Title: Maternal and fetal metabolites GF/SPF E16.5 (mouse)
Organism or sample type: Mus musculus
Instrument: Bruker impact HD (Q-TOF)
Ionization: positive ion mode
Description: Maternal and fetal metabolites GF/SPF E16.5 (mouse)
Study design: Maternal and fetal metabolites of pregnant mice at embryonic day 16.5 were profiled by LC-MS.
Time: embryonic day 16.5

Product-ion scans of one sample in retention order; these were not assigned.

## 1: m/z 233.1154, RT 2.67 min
above 50% of base peak: 233.1147
below 15%: 128.0579; 132.0905; 149.0599; 158.9825; 163.9589; 164.9851; 181.0402; 186.0599; 204.1013; 212.0463; 212.9960; 217.0343; 217.1027; 220.1383; 224.9737

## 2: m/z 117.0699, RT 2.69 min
above 50% of base peak: 117.0705
15-50%: 115.0555
below 15%: 74.9332; 98.9773

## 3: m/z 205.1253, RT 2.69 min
above 50% of base peak: 205.1273
15-50%: 187.1526
below 15%: 75.0262; 87.0536; 117.0691; 127.0982; 132.0146; 137.0267; 146.0577; 150.0998; 158.9742; 163.1203; 174.0732; 179.1297; 182.0664; 184.0091; 187.1086; 188.0414; 189.0524; 189.0908; 191.8177; 193.0650

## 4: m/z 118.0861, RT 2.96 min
above 50% of base peak: 118.0859
below 15%: 94.9439

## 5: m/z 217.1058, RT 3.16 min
above 50% of base peak: 217.1023
15-50%: 171.0770
below 15%: 114.0759; 117.0755; 165.0056; 177.0047; 195.0163; 195.1325

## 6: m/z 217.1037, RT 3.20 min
above 50% of base peak: 217.1019
15-50%: 116.0014
below 15%: 155.9763; 157.0281; 166.0738; 177.0086; 177.1264; 193.0076; 194.9866; 203.0339

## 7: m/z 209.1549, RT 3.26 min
above 50% of base peak: 209.1552
below 15%: 85.9473; 121.0708; 128.0626; 130.9955; 143.0834; 145.9453; 150.0615; 154.0932; 167.0258; 175.1015; 178.0980; 192.0318; 192.1032; 202.9997

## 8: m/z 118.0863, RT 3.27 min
above 50% of base peak: 118.0859
below 15%: 103.0200

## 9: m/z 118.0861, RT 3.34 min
above 50% of base peak: 118.0867
15-50%: 117.0733; 117.9595
below 15%: 116.9603; 116.9780; 118.0179

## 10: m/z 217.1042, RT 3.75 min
above 50% of base peak: 217.1045
below 15%: 144.9566; 150.9706; 157.0103; 157.0476; 162.9735; 169.9491; 174.9680; 175.9760; 176.9368; 177.0143; 193.9310; 214.0139

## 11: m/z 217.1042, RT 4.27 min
above 50% of base peak: 217.1051
below 15%: 98.8557; 115.9641; 133.9628; 174.9593; 175.9522; 192.8721; 202.0570

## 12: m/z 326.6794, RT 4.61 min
above 50% of base peak: 184.0702; 234.9036; 249.8631; 281.1613; 281.2440; 290.1615; 310.3070
15-50%: 104.1061; 133.9775; 171.0100; 210.1133; 222.1168; 224.1242; 232.8958; 233.1111; 236.0127; 238.8831; 270.0980; 283.1494; 289.1459; 296.0369; 316.9123; 326.6827
